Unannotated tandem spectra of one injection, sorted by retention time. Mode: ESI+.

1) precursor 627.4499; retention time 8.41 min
mzs = [177.0836, 268.8226, 460.3445, 488.7756, 495.2703, 560.7549, 621.4311, 625.4278, 625.5556, 627.4453];
intensities = [250, 153, 169, 129, 106, 162, 104, 131, 169, 999];

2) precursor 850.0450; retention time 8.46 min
mzs = [187.0953, 544.3931, 575.3885, 590.5363, 644.6873, 676.9883, 808.0045, 808.0535, 811.4661, 850.0468];
intensities = [131, 123, 114, 106, 145, 114, 999, 130, 137, 141];

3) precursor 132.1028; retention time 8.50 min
mzs = [86.0959, 90.9921, 91.0106, 100.0147, 101.0096, 102.8957, 111.0229, 115.9618, 117.9546, 119.0198];
intensities = [999, 336, 492, 395, 653, 205, 439, 322, 283, 595];

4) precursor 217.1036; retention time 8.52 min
mzs = [148.0884, 177.1468, 177.9511, 193.9077, 201.0401, 217.1047];
intensities = [82, 127, 87, 53, 120, 999];

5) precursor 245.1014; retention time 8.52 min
mzs = [124.0814, 226.9549, 245.0984];
intensities = [32, 167, 999];

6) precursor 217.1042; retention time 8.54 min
mzs = [216.1502, 217.0986, 217.3126];
intensities = [140, 999, 50];

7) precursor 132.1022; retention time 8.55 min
mzs = [86.0965, 101.9608, 111.0204, 113.0663, 132.1062];
intensities = [545, 353, 481, 73, 999];

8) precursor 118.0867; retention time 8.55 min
mzs = [118.0864];
intensities = [999];

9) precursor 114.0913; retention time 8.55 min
mzs = [100.0025, 114.0921];
intensities = [85, 999];

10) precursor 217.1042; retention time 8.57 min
mzs = [80.9479, 217.1058];
intensities = [135, 999];

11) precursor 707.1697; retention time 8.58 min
mzs = [224.0618, 355.0703, 369.7962, 371.0971, 446.1177, 448.1142, 466.1343, 640.9388, 704.3728, 707.1702];
intensities = [22, 36, 21, 60, 25, 40, 20, 22, 36, 999];

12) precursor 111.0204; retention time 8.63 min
mzs = [110.0701, 111.0632, 111.0766, 111.0954];
intensities = [999, 595, 686, 368];

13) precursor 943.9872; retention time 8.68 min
mzs = [89.0601, 255.2445, 411.7641, 587.5413, 744.9430, 834.5106, 875.6069, 881.0618, 904.4606, 943.9932];
intensities = [166, 179, 136, 131, 173, 207, 207, 128, 133, 999];

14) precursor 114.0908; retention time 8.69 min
mzs = [102.5083, 114.0929];
intensities = [182, 999];

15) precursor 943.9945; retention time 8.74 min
mzs = [160.9745, 236.9801, 305.9755, 337.1093, 364.2448, 657.1667, 730.5206, 819.7336, 941.1499, 943.9899];
intensities = [168, 173, 170, 275, 270, 182, 178, 182, 215, 999];

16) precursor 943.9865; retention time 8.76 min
mzs = [117.0873, 153.0877, 175.1352, 261.1337, 534.6459, 588.5565, 614.7025, 743.4793, 941.9828, 943.9999];
intensities = [115, 78, 80, 78, 84, 83, 108, 108, 84, 999];

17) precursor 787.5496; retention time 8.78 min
mzs = [198.0398, 227.2062, 249.2512, 285.8095, 460.3679, 465.6902, 680.5250, 683.9217, 784.5602, 787.5598];
intensities = [103, 107, 111, 112, 130, 124, 134, 139, 110, 999];

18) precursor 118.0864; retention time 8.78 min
mzs = [118.0376, 118.0600, 118.0866];
intensities = [120, 118, 999];

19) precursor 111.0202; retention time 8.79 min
mzs = [88.0049, 106.0152];
intensities = [999, 884];

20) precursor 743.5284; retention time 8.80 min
mzs = [109.1150, 232.2042, 257.1588, 301.0515, 367.3549, 543.3529, 642.7750, 720.8169, 741.3749, 743.5317];
intensities = [107, 96, 104, 139, 115, 102, 160, 91, 93, 999];

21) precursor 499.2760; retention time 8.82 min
mzs = [140.0321, 162.9073, 177.1086, 256.9791, 284.8153, 343.0559, 359.9690, 475.3958, 483.3285, 499.2752];
intensities = [98, 114, 89, 79, 132, 103, 71, 78, 73, 999];

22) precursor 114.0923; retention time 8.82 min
mzs = [114.0368, 114.0905];
intensities = [163, 999];

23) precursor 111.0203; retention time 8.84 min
mzs = [100.0132];
intensities = [999];

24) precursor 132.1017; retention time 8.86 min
mzs = [91.0136, 100.0132, 101.0121, 117.9597, 124.9619, 132.1038];
intensities = [255, 402, 210, 149, 221, 999];

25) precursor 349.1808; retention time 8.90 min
mzs = [210.9203, 286.0144, 347.1533, 349.1805];
intensities = [114, 60, 21, 999];

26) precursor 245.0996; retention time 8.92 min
mzs = [184.8893, 186.1020, 201.1237, 214.1617, 245.0990];
intensities = [128, 91, 105, 98, 999];

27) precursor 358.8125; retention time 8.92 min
mzs = [130.0878, 162.9333, 164.0796, 184.8867, 190.9066, 267.1145, 283.1246, 287.0766, 290.9621, 357.0381];
intensities = [424, 459, 657, 349, 999, 411, 534, 705, 623, 602];

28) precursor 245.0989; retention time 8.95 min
mzs = [244.1843, 245.0996, 245.1336];
intensities = [157, 999, 216];

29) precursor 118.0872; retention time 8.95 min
mzs = [75.0632, 76.0388, 118.0882];
intensities = [24, 166, 999];

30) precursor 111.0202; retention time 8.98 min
mzs = [99.5103];
intensities = [999];

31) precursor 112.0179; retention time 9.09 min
mzs = [97.0083, 99.0078];
intensities = [778, 999];

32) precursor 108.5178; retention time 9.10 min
mzs = [108.0645, 108.0800];
intensities = [173, 999];

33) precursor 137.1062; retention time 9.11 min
mzs = [109.0723, 137.1063];
intensities = [264, 999];

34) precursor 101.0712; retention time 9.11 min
mzs = [101.0715];
intensities = [999];

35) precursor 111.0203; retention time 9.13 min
mzs = [97.0094];
intensities = [999];

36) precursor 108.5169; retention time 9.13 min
mzs = [97.5178];
intensities = [999];

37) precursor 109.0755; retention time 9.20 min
mzs = [100.5070, 109.0765];
intensities = [157, 999];

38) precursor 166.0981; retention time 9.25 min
mzs = [108.0696, 120.0825, 123.0924, 124.0877, 166.0952];
intensities = [167, 209, 86, 597, 999];

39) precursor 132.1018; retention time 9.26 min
mzs = [86.0973, 90.5049, 98.9606, 99.5134, 108.5204, 108.5452, 108.6229];
intensities = [999, 339, 282, 327, 403, 54, 124];

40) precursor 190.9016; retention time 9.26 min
mzs = [94.0688, 190.9025];
intensities = [290, 999];

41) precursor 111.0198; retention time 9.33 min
mzs = [100.0143, 101.8577, 109.0315];
intensities = [999, 176, 842];

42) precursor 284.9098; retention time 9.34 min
mzs = [105.0337, 158.9617, 174.0617, 229.8908, 233.9006, 239.1492, 245.8728, 263.8902, 267.1408, 279.9023];
intensities = [364, 401, 556, 495, 425, 336, 443, 420, 700, 999];

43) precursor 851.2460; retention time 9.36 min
mzs = [223.0603, 225.0440, 300.0612, 355.0673, 357.0689, 359.0249, 360.0252, 371.0998, 445.1288, 807.9951];
intensities = [355, 286, 230, 600, 210, 539, 219, 999, 373, 223];

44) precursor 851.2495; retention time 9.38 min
mzs = [223.0611, 355.0704, 356.0696, 359.0214, 371.1004, 372.1015, 373.1029, 429.0833, 445.1234, 808.0058];
intensities = [323, 669, 301, 466, 999, 339, 290, 346, 395, 237];

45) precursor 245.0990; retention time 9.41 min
mzs = [168.9726, 204.9930, 208.9675, 226.1850, 245.0997];
intensities = [106, 155, 143, 44, 999];

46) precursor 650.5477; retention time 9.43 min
mzs = [107.9688, 136.1244, 222.1844, 254.9868, 266.2043, 382.9965, 402.3335, 480.8503, 631.4344, 650.5500];
intensities = [118, 114, 114, 107, 143, 117, 235, 115, 110, 999];

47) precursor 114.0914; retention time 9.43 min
mzs = [111.5119, 114.0920];
intensities = [106, 999];

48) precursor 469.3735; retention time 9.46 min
mzs = [120.9893, 237.0591, 266.2477, 287.1719, 308.8189, 310.8683, 400.8179, 423.7238, 467.2799, 469.3781];
intensities = [160, 196, 222, 136, 169, 109, 160, 111, 216, 999];

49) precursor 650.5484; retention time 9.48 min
mzs = [121.1005, 145.1001, 210.1770, 231.2221, 250.2071, 266.2146, 311.0040, 334.2792, 402.3314, 650.5545];
intensities = [80, 97, 75, 106, 90, 106, 90, 182, 188, 999];

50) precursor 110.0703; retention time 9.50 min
mzs = [109.0750, 110.0720];
intensities = [432, 999];

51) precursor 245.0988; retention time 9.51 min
mzs = [158.9659, 228.1044, 243.1151, 245.1019];
intensities = [213, 298, 275, 999];

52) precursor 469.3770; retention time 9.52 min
mzs = [107.9647, 132.9875, 216.9409, 265.0176, 274.9405, 284.8322, 287.1685, 301.8982, 418.0588, 469.3802];
intensities = [238, 94, 109, 120, 90, 97, 110, 100, 90, 999];

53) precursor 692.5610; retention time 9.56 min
mzs = [97.0274, 190.9038, 208.9087, 216.9415, 322.8345, 358.8099, 371.2347, 504.7559, 690.5676, 692.5580];
intensities = [200, 234, 188, 204, 173, 154, 173, 200, 200, 999];

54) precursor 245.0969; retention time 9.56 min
mzs = [124.0919, 158.0898, 189.0909, 228.1185, 245.0998];
intensities = [124, 94, 100, 107, 999];

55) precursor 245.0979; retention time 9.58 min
mzs = [117.9595, 124.0900, 153.0039, 158.9595, 161.9718, 189.1425, 197.9890, 245.0968];
intensities = [179, 129, 101, 186, 107, 150, 118, 999];

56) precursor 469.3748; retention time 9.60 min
mzs = [82.9596, 90.9759, 165.9241, 186.0826, 274.9459, 287.1671, 306.0635, 445.2609, 466.3968, 469.3773];
intensities = [181, 274, 153, 230, 246, 161, 271, 178, 203, 999];

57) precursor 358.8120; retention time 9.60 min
mzs = [185.8907, 190.9035, 190.9845, 193.1685, 208.9147, 260.0742, 301.0742, 318.9928, 357.1719, 357.2214];
intensities = [669, 446, 999, 570, 578, 388, 735, 372, 825, 933];

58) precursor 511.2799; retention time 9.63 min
mzs = [142.9375, 174.9301, 216.9271, 226.9534, 368.8358, 372.8988, 380.8107, 466.7781, 470.3848, 511.2750];
intensities = [999, 124, 183, 106, 95, 103, 101, 123, 169, 95];

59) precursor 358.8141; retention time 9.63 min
mzs = [92.9813, 168.9972, 180.9300, 190.8957, 191.0663, 208.9108, 208.9593, 280.9818, 313.1909, 357.2291];
intensities = [892, 607, 577, 776, 561, 999, 553, 622, 615, 584];

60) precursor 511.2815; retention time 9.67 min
mzs = [142.9380, 160.9480, 208.8896, 216.9184, 254.2452, 258.9093, 274.8909, 314.8758, 442.8801, 511.2805];
intensities = [999, 335, 109, 112, 191, 114, 112, 136, 140, 393];

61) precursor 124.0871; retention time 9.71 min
mzs = [96.0838, 124.0868];
intensities = [12, 999];

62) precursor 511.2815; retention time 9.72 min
mzs = [142.9398, 144.9330, 160.9519, 248.8755, 254.2432, 254.2617, 310.3105, 407.0496, 469.3913, 509.5026];
intensities = [999, 208, 355, 155, 162, 155, 142, 177, 151, 375];

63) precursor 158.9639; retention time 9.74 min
mzs = [90.9773];
intensities = [999];

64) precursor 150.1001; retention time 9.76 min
mzs = [109.0729, 150.1040];
intensities = [233, 999];

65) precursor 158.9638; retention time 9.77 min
mzs = [90.9771, 158.9658];
intensities = [999, 580];

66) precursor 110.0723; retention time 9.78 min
mzs = [109.0759, 110.0712, 110.3602, 110.5660];
intensities = [999, 638, 37, 86];

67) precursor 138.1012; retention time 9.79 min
mzs = [137.0669, 137.1060, 138.1053];
intensities = [67, 482, 999];

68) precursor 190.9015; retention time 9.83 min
mzs = [165.0663, 190.9003];
intensities = [167, 999];

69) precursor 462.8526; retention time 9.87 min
mzs = [90.9788, 158.9633, 222.9577, 223.0557, 226.9545, 226.9906, 228.0061, 291.9713, 324.9024, 339.1021];
intensities = [375, 823, 232, 275, 999, 265, 221, 289, 213, 216];

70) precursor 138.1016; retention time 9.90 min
mzs = [97.0747, 138.1001];
intensities = [127, 999];

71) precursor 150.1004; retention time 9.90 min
mzs = [109.9796];
intensities = [999];

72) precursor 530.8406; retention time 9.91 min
mzs = [90.9810, 184.8879, 218.9250, 226.9520, 240.9854, 294.9514, 298.0182, 323.8350, 394.8617, 408.0037];
intensities = [155, 129, 140, 999, 146, 112, 126, 104, 127, 112];

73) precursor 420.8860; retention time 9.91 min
mzs = [195.1261, 214.9702, 216.9234, 226.9543, 283.0863, 284.8151, 352.8076, 352.9207, 358.8607, 376.8866];
intensities = [260, 277, 999, 626, 264, 188, 310, 442, 218, 231];

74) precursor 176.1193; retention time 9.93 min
mzs = [148.0806, 159.0963, 161.1050, 176.1213];
intensities = [334, 185, 295, 999];

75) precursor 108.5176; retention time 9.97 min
mzs = [88.0460, 91.0052, 92.0242, 97.0090, 97.0301, 98.0129, 100.0120, 101.0107, 101.0405, 106.0063];
intensities = [166, 254, 226, 870, 238, 999, 451, 244, 269, 195];

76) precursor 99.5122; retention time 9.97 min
mzs = [79.0168, 88.0062, 88.0249, 90.0006, 97.0101, 97.0296, 97.9364, 98.0092];
intensities = [220, 473, 856, 183, 475, 999, 157, 449];

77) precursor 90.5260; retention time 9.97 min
mzs = [79.0177, 88.0232, 88.5248, 89.0211, 90.5259];
intensities = [323, 999, 278, 49, 127];

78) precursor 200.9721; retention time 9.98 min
mzs = [96.9720, 115.9607, 116.9766, 133.9720, 143.9929, 153.9581, 177.9782, 178.9603, 179.9814, 200.9754];
intensities = [311, 350, 433, 389, 338, 425, 641, 303, 621, 999];

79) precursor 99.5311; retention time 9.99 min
mzs = [77.9998, 79.0174, 79.9959, 87.0034, 88.0060, 88.0238, 90.9500, 96.0085, 97.0095, 97.0278];
intensities = [45, 270, 48, 119, 139, 999, 101, 244, 183, 612];

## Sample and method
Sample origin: Homo sapiens
Mass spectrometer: maXis
Preparation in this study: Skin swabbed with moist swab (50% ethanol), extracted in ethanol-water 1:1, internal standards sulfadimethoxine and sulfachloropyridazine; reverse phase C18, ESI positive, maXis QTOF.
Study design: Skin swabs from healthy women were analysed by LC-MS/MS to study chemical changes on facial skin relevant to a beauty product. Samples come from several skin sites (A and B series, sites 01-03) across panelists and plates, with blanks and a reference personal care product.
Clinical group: healthy
Method: C18 reverse phase, ESI positive, maXis
Extract: ethanol-water 1:1
Material: facial skin swab
Project: Shiseido skin samples
